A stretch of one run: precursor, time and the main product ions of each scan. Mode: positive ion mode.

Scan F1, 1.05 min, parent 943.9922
m/z | 943.9952 | 922.0363 | 902.9849 | 902.0159 | 897.9007 | 888.9682 | 863.7181 | 852.4988 | 792.1170 | 790.9851 | 786.6577 | 784.7085 | 780.8772 | 724.6229 | 721.7162 | 687.8757 | 681.9956 | 677.9784 | 657.9828 | 646.9887 | 530.7095 | 489.4758 | 480.4821 | 424.4663 | 396.7960 | 395.4868 | 387.9418 | 368.9616
RelativeIntensity | 100 | 2 | 4 | 8 | 2 | 2 | 3 | 2 | 4 | 4 | 3 | 2 | 3 | 2 | 4 | 4 | 3 | 2 | 2 | 3 | 2 | 6 | 8 | 5 | 3 | 2 | 4 | 3

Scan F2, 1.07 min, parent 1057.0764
m/z | 1038.9504 | 1029.9280 | 1014.1420 | 1011.9288 | 1005.9471 | 995.9635 | 946.0029 | 945.0007 | 944.3407 | 944.0917 | 943.9954 | 926.6217 | 923.0008 | 922.0108 | 892.8251 | 864.7134 | 861.6979 | 810.1592 | 808.4349 | 794.6890 | 794.5627 | 789.9869 | 705.7466 | 701.6237 | 584.8890 | 563.9017 | 355.0639 | 175.0348
RelativeIntensity | 4 | 7 | 5 | 5 | 6 | 8 | 6 | 41 | 5 | 7 | 100 | 4 | 16 | 20 | 8 | 5 | 5 | 4 | 5 | 5 | 4 | 6 | 6 | 9 | 5 | 11 | 6 | 8

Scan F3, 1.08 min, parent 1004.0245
m/z | 998.9590 | 997.9249 | 946.0067 | 944.9908 | 943.9986 | 930.7237 | 905.0389 | 863.1455 | 844.8324 | 819.0223 | 813.3057 | 809.0540 | 800.6581 | 793.6774 | 769.9327 | 758.2309 | 751.9885 | 746.5150 | 737.9052 | 716.8282 | 710.1372 | 687.9813 | 643.2601 | 637.0293 | 632.7846 | 556.6801 | 545.0476
RelativeIntensity | 6 | 9 | 6 | 19 | 100 | 5 | 5 | 7 | 8 | 11 | 4 | 12 | 7 | 6 | 10 | 12 | 9 | 4 | 4 | 8 | 8 | 7 | 9 | 10 | 7 | 8 | 12

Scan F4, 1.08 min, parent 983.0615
m/z | 946.0160 | 944.9952 | 943.9911 | 924.3400 | 924.0108 | 923.0225 | 922.0139 | 877.6533 | 831.0975 | 812.6953 | 794.2522 | 752.7039 | 750.0900 | 717.4219 | 712.9561 | 695.8052 | 676.8418 | 640.8100 | 626.7245 | 626.2399 | 614.6216 | 609.4051 | 595.1062 | 538.8294 | 487.8064 | 420.9349 | 395.0362 | 336.1095
RelativeIntensity | 11 | 13 | 32 | 15 | 19 | 34 | 100 | 10 | 11 | 7 | 9 | 17 | 15 | 13 | 7 | 14 | 11 | 15 | 8 | 8 | 7 | 11 | 9 | 17 | 8 | 8 | 18 | 10

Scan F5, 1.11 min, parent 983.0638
m/z | 945.0064 | 944.0948 | 944.0262 | 924.0659 | 923.9915 | 923.0048 | 922.0135 | 903.7347 | 888.9767 | 822.7100 | 788.5797 | 786.8945 | 766.1926 | 750.5823 | 710.6650 | 682.8506 | 679.9124 | 670.8787 | 668.9653 | 532.0106
RelativeIntensity | 13 | 7 | 24 | 10 | 6 | 30 | 100 | 5 | 7 | 4 | 7 | 11 | 8 | 5 | 4 | 6 | 10 | 6 | 4 | 4

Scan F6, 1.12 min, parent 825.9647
m/z | 825.9640 | 822.0211 | 754.5667 | 747.0262 | 740.0760 | 711.1902 | 697.3831 | 693.9957 | 690.0041 | 673.0453 | 662.8609 | 648.8234 | 643.0763 | 636.8602 | 619.8438 | 583.9316 | 570.5854 | 567.3273 | 562.9156 | 557.9311 | 542.0734 | 538.8394 | 531.9904 | 512.7968 | 472.7281 | 410.0917 | 390.8388 | 351.1144
RelativeIntensity | 100 | 8 | 2 | 4 | 5 | 4 | 4 | 3 | 4 | 2 | 7 | 5 | 5 | 2 | 3 | 2 | 4 | 5 | 3 | 5 | 4 | 4 | 4 | 5 | 4 | 4 | 6 | 6

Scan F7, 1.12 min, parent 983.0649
m/z | 944.9660 | 943.9808 | 924.0342 | 923.1255 | 923.0197 | 922.9763 | 922.0160 | 875.8173 | 857.8137 | 828.6583 | 826.4945 | 820.0126 | 815.6852 | 783.6077 | 757.7097 | 751.5778 | 745.7854 | 731.7895 | 718.0092 | 713.7241 | 681.5126 | 657.6622 | 650.1695 | 583.3929 | 540.0141 | 372.0106 | 370.8892 | 359.0269
RelativeIntensity | 8 | 20 | 6 | 7 | 14 | 18 | 100 | 5 | 7 | 6 | 7 | 8 | 8 | 7 | 6 | 9 | 5 | 6 | 9 | 6 | 6 | 6 | 7 | 12 | 11 | 18 | 7 | 6

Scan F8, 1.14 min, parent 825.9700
m/z | 825.9705 | 822.3625 | 822.0246 | 788.9214 | 742.7832 | 716.8726 | 709.7931 | 707.9214 | 700.2511 | 693.9773 | 673.1544 | 649.0065 | 648.8678 | 584.8865 | 582.9316 | 578.9860 | 555.6188 | 543.8442 | 538.7407 | 505.1918 | 489.8531 | 452.8398 | 413.2740 | 332.9093 | 331.9394 | 239.0813 | 185.0398
RelativeIntensity | 100 | 5 | 12 | 3 | 6 | 3 | 6 | 3 | 2 | 4 | 6 | 3 | 2 | 4 | 6 | 4 | 5 | 3 | 7 | 4 | 4 | 3 | 6 | 5 | 4 | 5 | 5

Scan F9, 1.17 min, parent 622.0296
m/z | 622.0328 | 602.0314 | 573.4464 | 567.7442 | 558.0158 | 540.0779 | 540.0253 | 455.9948 | 430.8964 | 418.8880 | 415.9716 | 413.9774 | 392.8442 | 370.0218 | 341.9881 | 281.1924 | 259.0558 | 255.0083
RelativeIntensity | 100 | 7 | 7 | 7 | 4 | 7 | 8 | 13 | 4 | 6 | 19 | 10 | 7 | 9 | 8 | 7 | 9 | 13

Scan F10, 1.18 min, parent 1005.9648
m/z | 1005.9600 | 946.0043 | 945.8658 | 944.9947 | 944.0596 | 943.9915 | 922.0238 | 921.5043 | 895.9935 | 894.9559 | 882.9913 | 881.9969 | 881.9506 | 802.7790 | 780.1008 | 739.6131 | 694.7673 | 681.4933 | 668.8190 | 662.0236 | 628.7000 | 592.8223 | 584.6903 | 569.7488 | 534.9060 | 450.9236 | 400.0150 | 269.1511
RelativeIntensity | 86 | 10 | 4 | 19 | 18 | 100 | 13 | 5 | 4 | 5 | 9 | 5 | 6 | 5 | 4 | 4 | 4 | 6 | 8 | 7 | 4 | 5 | 7 | 3 | 5 | 4 | 6 | 7

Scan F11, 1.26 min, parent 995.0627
m/z | 973.8928 | 926.9107 | 925.0534 | 924.0616 | 923.0335 | 922.1376 | 922.0091 | 921.9386 | 901.6086 | 856.9033 | 836.7851 | 834.8942 | 831.8417 | 770.6749 | 762.0562 | 759.0804 | 746.8503 | 725.7967 | 701.0542 | 678.0814 | 649.9556 | 644.7444 | 625.9385 | 624.8649 | 618.8137 | 395.4826 | 248.1024 | 245.1225
RelativeIntensity | 6 | 6 | 6 | 4 | 19 | 5 | 100 | 6 | 5 | 9 | 5 | 5 | 7 | 5 | 6 | 6 | 8 | 6 | 6 | 7 | 6 | 10 | 8 | 6 | 8 | 12 | 9 | 8

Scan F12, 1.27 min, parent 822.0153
m/z | 822.0143 | 805.0372 | 716.0588 | 715.6953 | 690.0015 | 687.6541 | 674.0280 | 626.9822 | 617.9086 | 610.9962 | 603.2686 | 592.8040 | 588.0396 | 569.9973 | 553.9731 | 551.0488 | 547.8150 | 538.8832 | 534.9200 | 514.9681 | 492.7628 | 445.1849 | 430.8659 | 375.1274 | 342.9384
RelativeIntensity | 100 | 16 | 12 | 8 | 10 | 8 | 9 | 8 | 10 | 10 | 6 | 9 | 10 | 10 | 7 | 9 | 9 | 11 | 14 | 7 | 8 | 18 | 9 | 5 | 11

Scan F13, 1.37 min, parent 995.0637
m/z | 944.7482 | 926.1038 | 924.0220 | 923.4476 | 923.0554 | 922.9945 | 922.1193 | 922.0214 | 903.0017 | 886.8046 | 816.6935 | 812.0333 | 810.0856 | 804.7346 | 793.6658 | 786.1025 | 771.8515 | 733.8531 | 731.2906 | 700.7049 | 694.9099 | 659.7497 | 632.8611 | 598.9371 | 511.9409 | 455.9375 | 397.4312 | 348.9776
RelativeIntensity | 6 | 7 | 7 | 7 | 9 | 12 | 7 | 100 | 6 | 7 | 5 | 8 | 8 | 4 | 6 | 12 | 7 | 7 | 9 | 4 | 5 | 6 | 12 | 11 | 11 | 5 | 15 | 5

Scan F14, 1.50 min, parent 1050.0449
m/z | 1047.9796 | 1031.9580 | 1013.9238 | 1011.8985 | 1005.9666 | 995.9203 | 923.3376 | 923.0131 | 922.0084 | 882.0048 | 863.7805 | 838.5594 | 828.0369 | 811.9662 | 808.7365 | 793.8336 | 789.9946 | 761.8497 | 754.2969 | 734.8037 | 731.5399 | 722.9064 | 700.7556 | 585.5457 | 531.9756 | 501.3480 | 223.0406 | 204.0721
RelativeIntensity | 13 | 12 | 19 | 16 | 28 | 11 | 15 | 20 | 100 | 29 | 12 | 14 | 16 | 11 | 12 | 11 | 16 | 20 | 16 | 14 | 12 | 14 | 16 | 15 | 14 | 23 | 14 | 12

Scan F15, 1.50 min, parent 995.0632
m/z | 924.0164 | 923.0036 | 922.0114 | 921.6735 | 910.3018 | 867.9799 | 834.8492 | 828.7462 | 779.6306 | 777.0927 | 763.9485 | 731.8565 | 728.9119 | 676.6972 | 675.2687 | 675.0135 | 626.8357 | 610.8505 | 578.8704 | 542.0182 | 535.1537 | 531.9889 | 525.6067 | 490.8579 | 440.8222 | 414.7916 | 390.3102 | 377.9519
RelativeIntensity | 5 | 29 | 100 | 4 | 11 | 9 | 6 | 6 | 4 | 8 | 5 | 3 | 5 | 7 | 12 | 6 | 5 | 10 | 6 | 6 | 7 | 5 | 8 | 9 | 7 | 4 | 6 | 7

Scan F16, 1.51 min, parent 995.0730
m/z | 977.9523 | 923.4098 | 922.9998 | 922.0077 | 921.8298 | 905.9633 | 864.0062 | 820.5460 | 815.6896 | 762.6191 | 754.7048 | 741.9507 | 696.8784 | 692.5920 | 685.9267 | 680.6133 | 676.8622 | 654.6984 | 613.9300 | 608.7607 | 587.8840 | 581.9207 | 547.9202 | 536.8478 | 475.2001 | 326.7685 | 265.1039 | 239.0906
RelativeIntensity | 6 | 5 | 11 | 100 | 5 | 5 | 5 | 6 | 6 | 8 | 8 | 11 | 12 | 6 | 7 | 6 | 6 | 8 | 6 | 12 | 6 | 6 | 5 | 9 | 8 | 12 | 8 | 9

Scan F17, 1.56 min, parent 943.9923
m/z | 943.9886 | 882.1364 | 799.7312 | 779.1537 | 766.7668 | 763.6808 | 747.0811 | 721.0678 | 688.9609 | 677.9807 | 605.6346 | 600.0533 | 561.0869 | 548.8301 | 540.7499 | 538.8289 | 511.9522 | 498.4968 | 442.4954 | 403.9413 | 315.1950 | 265.0227
RelativeIntensity | 100 | 3 | 2 | 4 | 3 | 3 | 3 | 5 | 6 | 3 | 4 | 6 | 4 | 2 | 3 | 3 | 3 | 7 | 4 | 5 | 3 | 4

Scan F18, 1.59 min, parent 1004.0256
m/z | 1001.9510 | 957.9354 | 946.0134 | 945.0688 | 944.9938 | 943.9855 | 922.0156 | 904.2111 | 896.9326 | 865.9215 | 858.7557 | 808.7136 | 734.6128 | 720.8132 | 714.7121 | 712.7828 | 696.9049 | 692.0848 | 664.7218 | 626.9713 | 608.6849 | 546.4921 | 519.5146 | 511.0020 | 509.5827 | 462.4112 | 399.0947 | 231.0845
RelativeIntensity | 9 | 11 | 13 | 13 | 49 | 100 | 25 | 13 | 15 | 13 | 11 | 9 | 13 | 18 | 13 | 12 | 7 | 15 | 10 | 14 | 8 | 18 | 11 | 18 | 7 | 16 | 15 | 11

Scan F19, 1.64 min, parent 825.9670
m/z | 825.9670 | 822.0236 | 779.1586 | 743.6897 | 736.9434 | 726.1664 | 706.8201 | 704.8334 | 697.1199 | 694.8755 | 675.1615 | 668.9313 | 650.9111 | 650.7208 | 645.5054 | 639.8898 | 593.1998 | 590.6552 | 572.0726 | 564.0623 | 548.9631 | 512.2920 | 492.7716 | 471.0149 | 469.9164 | 449.9240 | 447.8049 | 375.9007
RelativeIntensity | 100 | 13 | 5 | 4 | 4 | 4 | 3 | 4 | 5 | 3 | 5 | 5 | 4 | 4 | 5 | 6 | 4 | 3 | 6 | 7 | 4 | 9 | 4 | 4 | 4 | 4 | 4 | 4

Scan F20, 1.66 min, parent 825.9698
m/z | 825.9672 | 823.0029 | 822.0278 | 808.0008 | 717.3442 | 713.6987 | 705.4736 | 695.9393 | 693.9375 | 692.8652 | 674.8057 | 648.9976 | 634.1511 | 632.7065 | 625.9161 | 615.7665 | 595.6387 | 591.9169 | 578.9813 | 573.7028 | 550.8588 | 526.1918 | 504.7615 | 489.4554 | 468.8015 | 309.0326 | 266.1512 | 260.0811
RelativeIntensity | 100 | 16 | 24 | 5 | 9 | 7 | 5 | 6 | 4 | 6 | 5 | 3 | 6 | 5 | 8 | 4 | 5 | 5 | 3 | 6 | 5 | 5 | 5 | 4 | 4 | 5 | 6 | 6

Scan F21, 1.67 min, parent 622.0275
m/z | 622.0272 | 615.0092 | 584.9814 | 558.0453 | 553.1613 | 540.0215 | 539.9956 | 531.0049 | 529.1610 | 515.7615 | 499.1888 | 497.8239 | 486.3056 | 484.7777 | 436.4714 | 432.8200 | 427.4821 | 413.9867 | 410.8823 | 402.8487 | 353.2652 | 338.0529 | 262.0604 | 170.9986
RelativeIntensity | 100 | 5 | 4 | 8 | 7 | 21 | 19 | 8 | 9 | 6 | 6 | 6 | 8 | 3 | 5 | 7 | 7 | 7 | 6 | 6 | 6 | 10 | 6 | 9

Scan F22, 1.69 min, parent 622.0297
m/z | 622.0316 | 560.6788 | 558.0099 | 540.9931 | 540.0164 | 510.8648 | 506.4111 | 482.7943 | 477.9890 | 476.9967 | 475.2535 | 466.8648 | 462.3246 | 441.9280 | 428.0506 | 420.8622 | 415.9626 | 396.8662 | 383.8537 | 367.0352 | 353.9507 | 331.9703 | 310.9474 | 305.0228 | 267.9391 | 263.9156 | 255.1199 | 227.9193
RelativeIntensity | 100 | 5 | 5 | 5 | 7 | 6 | 7 | 10 | 7 | 8 | 10 | 5 | 10 | 6 | 11 | 7 | 8 | 8 | 6 | 7 | 9 | 9 | 7 | 7 | 7 | 10 | 6 | 10

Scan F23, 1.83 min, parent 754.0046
m/z | 731.8990 | 714.9435 | 713.9556 | 712.9758 | 711.9626 | 675.9791 | 670.8277 | 662.8322 | 657.9675 | 593.8918 | 579.9454 | 565.1777 | 559.9340 | 551.7653 | 548.8593 | 533.2151 | 528.6522 | 499.2271 | 497.9085 | 496.5698 | 490.9071 | 486.9565 | 469.9401 | 448.8359 | 438.0501 | 359.9413 | 231.9445 | 213.0740
RelativeIntensity | 9 | 12 | 20 | 19 | 100 | 7 | 9 | 11 | 8 | 12 | 9 | 12 | 11 | 11 | 7 | 7 | 10 | 8 | 14 | 12 | 10 | 9 | 13 | 10 | 10 | 8 | 13 | 14

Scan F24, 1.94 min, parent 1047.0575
m/z | 1024.0109 | 1006.9598 | 1005.9481 | 949.9992 | 944.0032 | 934.7943 | 924.0074 | 922.9729 | 922.0107 | 849.6624 | 826.9833 | 821.7468 | 813.8097 | 808.9097 | 793.2078 | 788.6691 | 782.9073 | 767.3687 | 743.8439 | 734.8845 | 725.8479 | 597.5297 | 590.9387 | 550.5670 | 490.5127 | 428.7888 | 386.0074 | 183.0925
RelativeIntensity | 9 | 14 | 14 | 10 | 8 | 18 | 11 | 8 | 100 | 8 | 12 | 8 | 9 | 9 | 13 | 10 | 10 | 10 | 11 | 10 | 13 | 16 | 8 | 12 | 16 | 16 | 15 | 18

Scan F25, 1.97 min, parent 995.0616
m/z | 923.0508 | 922.9882 | 922.0078 | 888.8502 | 874.1117 | 860.8474 | 854.6491 | 808.0859 | 778.5374 | 774.8369 | 752.4780 | 729.8815 | 724.8216 | 698.9375 | 679.1868 | 600.8606 | 594.8341 | 593.9117 | 582.9423 | 580.7374 | 534.6277 | 489.4755 | 453.9611 | 432.8886 | 427.9473 | 370.9985 | 256.0454 | 195.1014
RelativeIntensity | 9 | 16 | 100 | 10 | 11 | 9 | 10 | 11 | 14 | 10 | 14 | 14 | 10 | 7 | 8 | 7 | 8 | 12 | 11 | 12 | 12 | 10 | 11 | 14 | 8 | 10 | 10 | 12

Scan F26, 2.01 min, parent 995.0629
m/z | 943.9592 | 923.0190 | 922.0977 | 922.0087 | 846.8724 | 846.7540 | 841.0048 | 816.5464 | 809.9532 | 756.5183 | 750.9383 | 730.8857 | 726.8705 | 710.8169 | 642.1945 | 623.8422 | 617.8831 | 593.6063 | 577.1606 | 538.9132 | 505.1453 | 481.5064 | 481.3611 | 431.4024 | 420.9581 | 409.8726 | 352.9264 | 331.9707
RelativeIntensity | 8 | 16 | 14 | 100 | 11 | 7 | 11 | 14 | 8 | 7 | 8 | 8 | 8 | 8 | 14 | 9 | 8 | 8 | 9 | 9 | 8 | 9 | 9 | 11 | 16 | 10 | 12 | 11

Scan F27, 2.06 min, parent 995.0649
m/z | 923.0191 | 922.1759 | 922.0127 | 901.9906 | 880.5874 | 861.9395 | 857.0469 | 823.0780 | 809.7073 | 791.8068 | 762.0177 | 751.9665 | 733.9446 | 720.8207 | 712.8250 | 712.6608 | 660.9051 | 633.0592 | 630.7192 | 460.9606 | 410.3773
RelativeIntensity | 16 | 4 | 100 | 10 | 7 | 4 | 11 | 8 | 6 | 13 | 6 | 10 | 10 | 5 | 4 | 6 | 6 | 7 | 5 | 5 | 9

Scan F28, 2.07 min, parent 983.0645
m/z | 943.9893 | 943.6722 | 927.5660 | 924.0055 | 922.9997 | 922.0819 | 922.0082 | 857.0670 | 822.0798 | 788.7810 | 778.9532 | 776.8132 | 758.9597 | 737.6193 | 729.2112 | 722.5679 | 720.7988 | 700.7319 | 692.7872 | 676.8226 | 656.9072 | 618.6438 | 616.9034 | 596.8954 | 457.9247 | 418.0273 | 365.1498 | 283.0518
RelativeIntensity | 43 | 8 | 6 | 14 | 31 | 7 | 100 | 6 | 9 | 8 | 7 | 10 | 6 | 8 | 6 | 6 | 13 | 6 | 8 | 11 | 9 | 10 | 10 | 9 | 20 | 7 | 11 | 13

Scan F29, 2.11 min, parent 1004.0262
m/z | 970.4698 | 946.0049 | 945.5273 | 944.9991 | 943.9991 | 921.9980 | 884.9020 | 876.8904 | 867.9700 | 866.8642 | 859.0450 | 844.3395 | 820.5221 | 783.9053 | 771.9055 | 768.8705 | 725.7540 | 708.5687 | 569.8251 | 483.9452 | 475.5220 | 467.1271 | 393.2650 | 381.9317 | 316.8580 | 232.9883
RelativeIntensity | 8 | 8 | 9 | 27 | 100 | 13 | 5 | 7 | 9 | 14 | 9 | 5 | 8 | 5 | 13 | 10 | 6 | 10 | 7 | 15 | 6 | 8 | 8 | 14 | 12 | 10

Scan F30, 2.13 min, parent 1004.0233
m/z | 945.0036 | 944.9446 | 943.9957 | 943.0370 | 924.0186 | 886.0544 | 823.2166 | 822.7448 | 817.0035 | 805.1562 | 751.8141 | 741.7834 | 718.7170 | 716.8043 | 704.8399 | 703.9208 | 696.6458 | 685.9451 | 681.7730 | 628.8588 | 626.8306 | 576.8503 | 488.1587 | 438.9392 | 414.0603 | 404.2142 | 312.0974 | 259.1371
RelativeIntensity | 13 | 4 | 100 | 4 | 5 | 3 | 3 | 4 | 3 | 3 | 4 | 3 | 5 | 3 | 4 | 6 | 4 | 3 | 8 | 4 | 4 | 3 | 4 | 8 | 8 | 5 | 5 | 4

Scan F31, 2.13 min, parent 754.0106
m/z | 741.2454 | 716.9540 | 713.9547 | 712.9547 | 711.9556 | 652.9673 | 636.7675 | 634.1190 | 606.7588 | 579.9342 | 579.8009 | 574.8335 | 568.7274 | 551.1929 | 544.7899 | 518.8373 | 515.9070 | 497.1680 | 489.9228 | 488.9291 | 480.9008 | 456.9306 | 440.9497 | 438.8043 | 429.0854 | 331.2118 | 237.0494
RelativeIntensity | 6 | 11 | 25 | 11 | 100 | 12 | 12 | 9 | 12 | 26 | 14 | 15 | 13 | 17 | 12 | 12 | 9 | 11 | 9 | 17 | 12 | 10 | 12 | 10 | 17 | 12 | 11

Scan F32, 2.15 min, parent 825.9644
m/z | 825.9671 | 822.0137 | 805.9536 | 783.9088 | 694.9567 | 693.9561 | 662.3212 | 650.2062 | 637.8826 | 587.2490 | 582.7747 | 573.6726 | 573.0231 | 556.7598 | 469.9181 | 381.1193 | 288.0939 | 174.8778
RelativeIntensity | 100 | 19 | 3 | 6 | 4 | 5 | 6 | 4 | 6 | 5 | 4 | 5 | 4 | 8 | 5 | 6 | 5 | 7

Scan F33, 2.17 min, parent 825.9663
m/z | 825.9695 | 823.1270 | 822.9988 | 822.0048 | 765.1799 | 747.0447 | 716.8820 | 707.0013 | 693.9423 | 692.8903 | 690.9549 | 686.3870 | 673.9425 | 652.8450 | 648.1326 | 632.4899 | 616.6609 | 604.8510 | 546.3298 | 543.9137 | 526.8037 | 487.0542 | 486.9676 | 337.8287 | 329.0630 | 311.0631
RelativeIntensity | 100 | 3 | 5 | 12 | 6 | 6 | 6 | 7 | 6 | 8 | 5 | 6 | 6 | 7 | 5 | 8 | 5 | 7 | 8 | 6 | 5 | 5 | 9 | 3 | 8 | 13

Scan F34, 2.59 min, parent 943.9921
m/z | 943.9910 | 940.9714 | 902.0154 | 864.9114 | 827.7910 | 798.1832 | 726.5800 | 721.1725 | 694.9530 | 677.9756 | 673.5735 | 662.8614 | 588.8279 | 586.9864 | 580.8685 | 545.9524 | 522.8933 | 505.2542 | 461.9173 | 460.4984 | 442.4906 | 433.0460 | 424.4747 | 404.4887 | 386.9721 | 302.0997 | 301.0763 | 279.0927
RelativeIntensity | 100 | 4 | 13 | 3 | 4 | 4 | 4 | 5 | 4 | 3 | 4 | 5 | 4 | 3 | 5 | 8 | 6 | 6 | 3 | 5 | 7 | 5 | 3 | 7 | 6 | 5 | 16 | 5

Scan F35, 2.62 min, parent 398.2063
m/z | 398.2082 | 396.1855 | 377.2265 | 370.2156 | 370.0069 | 368.1877 | 362.9883 | 355.0741 | 347.0083 | 343.2603 | 339.2178 | 338.9577 | 337.1807 | 336.1740 | 333.1679 | 328.1322 | 317.0456 | 311.1385 | 308.1608 | 301.0368 | 282.8903 | 260.0142 | 257.1075 | 256.0910 | 248.9517 | 233.1623 | 219.0811 | 178.0544
RelativeIntensity | 100 | 2 | 4 | 16 | 3 | 5 | 2 | 4 | 4 | 5 | 4 | 4 | 4 | 4 | 3 | 2 | 6 | 3 | 6 | 6 | 5 | 6 | 6 | 4 | 4 | 5 | 5 | 6

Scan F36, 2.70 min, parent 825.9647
m/z | 825.9598 | 823.0101 | 822.0609 | 822.0032 | 818.0161 | 766.1624 | 722.9709 | 696.2971 | 689.0813 | 661.8419 | 636.8245 | 631.3621 | 630.9068 | 627.7655 | 618.8364 | 592.9301 | 586.6634 | 581.9343 | 569.0280 | 521.8896 | 501.9660 | 425.0352 | 215.1238 | 213.1229 | 191.1100 | 175.0298
RelativeIntensity | 100 | 11 | 23 | 31 | 6 | 15 | 12 | 9 | 9 | 8 | 8 | 19 | 13 | 7 | 7 | 9 | 9 | 9 | 12 | 11 | 13 | 6 | 8 | 9 | 14 | 9

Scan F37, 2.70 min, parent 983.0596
m/z | 944.0267 | 943.9708 | 924.0151 | 923.2126 | 923.0147 | 922.1168 | 922.0071 | 895.8549 | 855.0961 | 833.0286 | 832.8955 | 831.8704 | 827.6677 | 801.6103 | 711.4203 | 710.9461 | 695.9425 | 669.5027 | 665.8398 | 624.8032 | 600.1934 | 543.3034 | 532.0160 | 489.0126 | 484.5318 | 473.4733 | 437.9666 | 425.9907
RelativeIntensity | 8 | 7 | 9 | 12 | 23 | 9 | 100 | 9 | 8 | 10 | 13 | 9 | 11 | 9 | 11 | 8 | 8 | 7 | 8 | 10 | 8 | 10 | 9 | 8 | 10 | 13 | 13 | 13

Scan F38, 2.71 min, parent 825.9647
m/z | 825.9660 | 822.0077 | 711.1862 | 692.8204 | 689.9907 | 688.9423 | 688.1838 | 673.9114 | 673.8195 | 658.8065 | 640.9185 | 614.1197 | 609.7903 | 605.0911 | 589.0236 | 586.9252 | 584.5259 | 583.9181 | 554.8399 | 534.9617 | 531.0614 | 518.0078 | 424.8835 | 400.8615 | 383.3182 | 354.9211 | 269.1361 | 234.0592
RelativeIntensity | 100 | 11 | 7 | 8 | 6 | 7 | 6 | 5 | 5 | 7 | 6 | 9 | 15 | 7 | 5 | 7 | 8 | 8 | 7 | 9 | 6 | 6 | 7 | 11 | 5 | 12 | 9 | 9

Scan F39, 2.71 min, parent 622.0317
m/z | 622.0253 | 587.3768 | 558.0085 | 551.2855 | 540.0038 | 521.2668 | 515.9050 | 501.4737 | 499.9547 | 476.0037 | 469.8793 | 466.0260 | 445.0331 | 424.4758 | 423.0973 | 407.0554 | 381.9796 | 370.8844 | 367.1733 | 363.9844 | 358.8279 | 336.8817 | 326.9782 | 285.1148 | 281.9500 | 241.0018 | 218.0663 | 194.9625
RelativeIntensity | 100 | 17 | 18 | 11 | 38 | 14 | 11 | 12 | 10 | 14 | 11 | 10 | 10 | 13 | 11 | 20 | 20 | 14 | 17 | 20 | 13 | 16 | 10 | 15 | 19 | 16 | 11 | 19

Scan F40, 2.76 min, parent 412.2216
m/z | 412.2226 | 410.2036 | 375.0113 | 358.0512 | 356.9921 | 353.1751 | 348.1363 | 341.8026 | 339.2116 | 320.2615 | 319.9754 | 311.9139 | 288.1556 | 267.0128 | 266.1674 | 256.0944 | 240.0896 | 189.0930 | 184.0751 | 174.1282
RelativeIntensity | 100 | 16 | 2 | 4 | 3 | 4 | 4 | 9 | 3 | 13 | 3 | 4 | 4 | 7 | 5 | 7 | 4 | 5 | 5 | 6

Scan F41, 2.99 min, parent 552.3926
m/z | 549.2828 | 531.5005 | 528.4961 | 506.9959 | 495.3730 | 480.4913 | 468.9752 | 463.0698 | 461.3580 | 460.3601 | 459.3575 | 456.7896 | 451.9429 | 442.6635 | 438.8946 | 401.1134 | 396.2888 | 394.9125 | 392.1818 | 390.9895 | 384.9712 | 346.8807 | 337.0333 | 327.1532 | 309.0461 | 293.1179 | 239.9768 | 198.8566
RelativeIntensity | 7 | 11 | 6 | 8 | 10 | 7 | 5 | 10 | 11 | 14 | 100 | 7 | 8 | 10 | 8 | 5 | 9 | 5 | 5 | 8 | 5 | 7 | 10 | 10 | 6 | 7 | 12 | 11

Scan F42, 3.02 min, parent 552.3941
m/z | 463.0799 | 461.3716 | 460.3595 | 459.3571 | 448.9442 | 446.8958 | 440.1765 | 436.8976 | 429.0378 | 428.0676 | 416.9115 | 413.1979 | 409.0381 | 406.1476 | 388.6783 | 382.0547 | 366.8598 | 353.0743 | 335.2233 | 331.8907 | 314.9903 | 299.9162 | 285.9493 | 281.1348 | 246.9810 | 230.2305 | 228.9627 | 199.1459
RelativeIntensity | 6 | 10 | 29 | 100 | 10 | 9 | 11 | 7 | 6 | 6 | 9 | 7 | 7 | 8 | 8 | 10 | 6 | 12 | 8 | 10 | 12 | 8 | 6 | 9 | 7 | 6 | 14 | 8

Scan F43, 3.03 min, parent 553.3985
m/z | 523.2990 | 482.2383 | 461.3621 | 460.3701 | 459.3611 | 455.9745 | 454.9191 | 447.4309 | 415.2721 | 414.9995 | 413.9401 | 396.8716 | 388.9492 | 387.9801 | 380.9593 | 377.0304 | 360.9062 | 335.0050 | 330.7649 | 308.9855 | 296.9583 | 285.0076 | 243.1149 | 225.2038 | 220.1288 | 216.0960 | 205.0681 | 203.0833
RelativeIntensity | 9 | 9 | 15 | 51 | 100 | 14 | 10 | 7 | 12 | 10 | 9 | 11 | 17 | 15 | 14 | 13 | 14 | 9 | 8 | 15 | 13 | 17 | 13 | 10 | 7 | 15 | 19 | 12

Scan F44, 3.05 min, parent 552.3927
m/z | 545.9683 | 511.7135 | 510.9388 | 510.2531 | 488.5189 | 486.1277 | 465.1252 | 462.3612 | 460.3571 | 459.6699 | 459.3545 | 459.3149 | 451.9828 | 435.9014 | 417.9130 | 409.0567 | 401.0091 | 394.9219 | 375.2718 | 375.1550 | 363.0612 | 335.1021 | 304.0598 | 292.1743 | 246.9212
RelativeIntensity | 7 | 10 | 6 | 4 | 9 | 4 | 9 | 6 | 21 | 5 | 100 | 6 | 8 | 5 | 9 | 5 | 3 | 8 | 6 | 4 | 9 | 6 | 4 | 3 | 5

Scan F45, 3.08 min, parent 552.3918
m/z | 533.1647 | 518.0218 | 461.3596 | 460.3577 | 459.3577 | 446.9597 | 442.1214 | 427.2284 | 414.9267 | 410.9618 | 394.9087 | 382.9901 | 365.0929 | 352.9441 | 348.1647 | 340.8982 | 326.9810 | 302.9719 | 298.9521 | 252.0901 | 250.9214 | 237.1119 | 230.0047 | 209.0178 | 199.1075
RelativeIntensity | 4 | 5 | 7 | 16 | 100 | 9 | 9 | 8 | 7 | 6 | 4 | 6 | 5 | 5 | 6 | 13 | 6 | 6 | 14 | 5 | 5 | 3 | 7 | 11 | 5

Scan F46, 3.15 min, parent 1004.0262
m/z | 983.9594 | 945.0087 | 943.9948 | 924.3851 | 922.0110 | 918.8475 | 884.2842 | 881.9774 | 872.0439 | 870.8665 | 866.4500 | 835.7783 | 814.8320 | 803.9241 | 791.7889 | 770.5046 | 730.7010 | 720.9478 | 688.2736 | 649.9003 | 621.8611 | 583.8271 | 581.1476 | 565.9789 | 564.7205 | 546.5099 | 365.2196 | 358.0487
RelativeIntensity | 13 | 6 | 100 | 10 | 12 | 7 | 8 | 7 | 7 | 10 | 14 | 11 | 7 | 9 | 10 | 8 | 14 | 12 | 11 | 15 | 7 | 8 | 16 | 8 | 10 | 12 | 15 | 13

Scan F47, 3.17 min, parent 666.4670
m/z | 666.4669 | 630.4819 | 601.2723 | 570.1884 | 560.7137 | 542.9583 | 517.4190 | 511.2124 | 500.9111 | 477.5625 | 467.0694 | 460.8101 | 444.9487 | 401.0211 | 355.8371 | 348.9695 | 348.3020 | 347.3054 | 331.0449 | 320.1686 | 302.2490 | 302.1579 | 300.2301 | 260.1031 | 258.8293 | 243.1186 | 218.1871 | 186.1772
RelativeIntensity | 42 | 6 | 5 | 7 | 6 | 9 | 5 | 7 | 6 | 9 | 12 | 12 | 6 | 10 | 9 | 9 | 21 | 100 | 9 | 43 | 47 | 36 | 7 | 8 | 9 | 14 | 10 | 8

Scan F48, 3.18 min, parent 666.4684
m/z | 649.4642 | 631.4512 | 613.2326 | 602.5198 | 583.0139 | 514.9924 | 500.9272 | 436.0137 | 431.4894 | 376.8662 | 372.0892 | 348.3072 | 347.3025 | 325.1540 | 321.1786 | 320.8191 | 320.1714 | 303.2531 | 303.1993 | 303.1660 | 302.2437 | 302.1593 | 284.8816 | 284.2362 | 284.1536 | 274.1654 | 256.8975 | 233.1183
RelativeIntensity | 11 | 11 | 7 | 10 | 10 | 10 | 6 | 10 | 13 | 8 | 8 | 18 | 100 | 7 | 15 | 16 | 54 | 7 | 7 | 9 | 26 | 57 | 8 | 8 | 10 | 9 | 16 | 11

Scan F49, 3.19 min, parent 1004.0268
m/z | 945.0027 | 944.0013 | 923.0078 | 922.0043 | 883.9665 | 863.9504 | 792.7250 | 780.8630 | 742.8743 | 738.5712 | 731.9158 | 706.7811 | 693.9583 | 692.2189 | 687.0292 | 669.9866 | 630.0163 | 615.2269 | 597.9189 | 581.9869 | 580.1536 | 544.0162 | 540.4938 | 512.8862 | 509.8866 | 475.8750 | 272.1509 | 267.1081
RelativeIntensity | 21 | 100 | 13 | 16 | 12 | 12 | 10 | 12 | 8 | 12 | 9 | 20 | 11 | 8 | 10 | 8 | 13 | 8 | 21 | 8 | 18 | 17 | 13 | 8 | 9 | 15 | 9 | 15

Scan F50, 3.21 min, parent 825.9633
m/z | 825.9687 | 728.6862 | 697.8398 | 695.9311 | 693.9327 | 692.8497 | 677.1723 | 636.9950 | 599.0308 | 596.6302 | 582.4415 | 565.2393 | 543.9220 | 542.7715 | 537.8349 | 533.1747 | 522.0876 | 520.7570 | 519.0648 | 492.7337 | 476.8808 | 456.9888 | 447.0778 | 414.9044 | 414.6865 | 347.3009 | 326.9848 | 298.6729
RelativeIntensity | 100 | 6 | 7 | 5 | 5 | 9 | 8 | 14 | 13 | 6 | 14 | 8 | 9 | 7 | 8 | 6 | 5 | 8 | 8 | 10 | 8 | 7 | 11 | 7 | 7 | 12 | 11 | 12

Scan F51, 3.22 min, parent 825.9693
m/z | 825.9634 | 823.0343 | 822.0306 | 712.8683 | 693.9263 | 689.9721 | 674.1635 | 662.9750 | 659.0328 | 640.7545 | 622.9591 | 619.7527 | 615.9290 | 566.7142 | 564.9826 | 554.8159 | 539.7147 | 532.7927 | 476.7793 | 450.5006 | 446.8361 | 382.1630 | 350.9485 | 337.1797 | 320.1398 | 291.9893 | 241.0702 | 209.1135
RelativeIntensity | 100 | 7 | 16 | 6 | 7 | 7 | 11 | 6 | 8 | 7 | 6 | 6 | 8 | 9 | 7 | 8 | 9 | 6 | 6 | 11 | 7 | 10 | 8 | 8 | 8 | 9 | 10 | 15

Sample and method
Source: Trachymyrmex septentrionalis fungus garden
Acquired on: maXis
Extract: dichloromethane/methanol
Material: fungus garden
Method: C18 reversed phase, ESI, maXis Q-TOF
Dataset: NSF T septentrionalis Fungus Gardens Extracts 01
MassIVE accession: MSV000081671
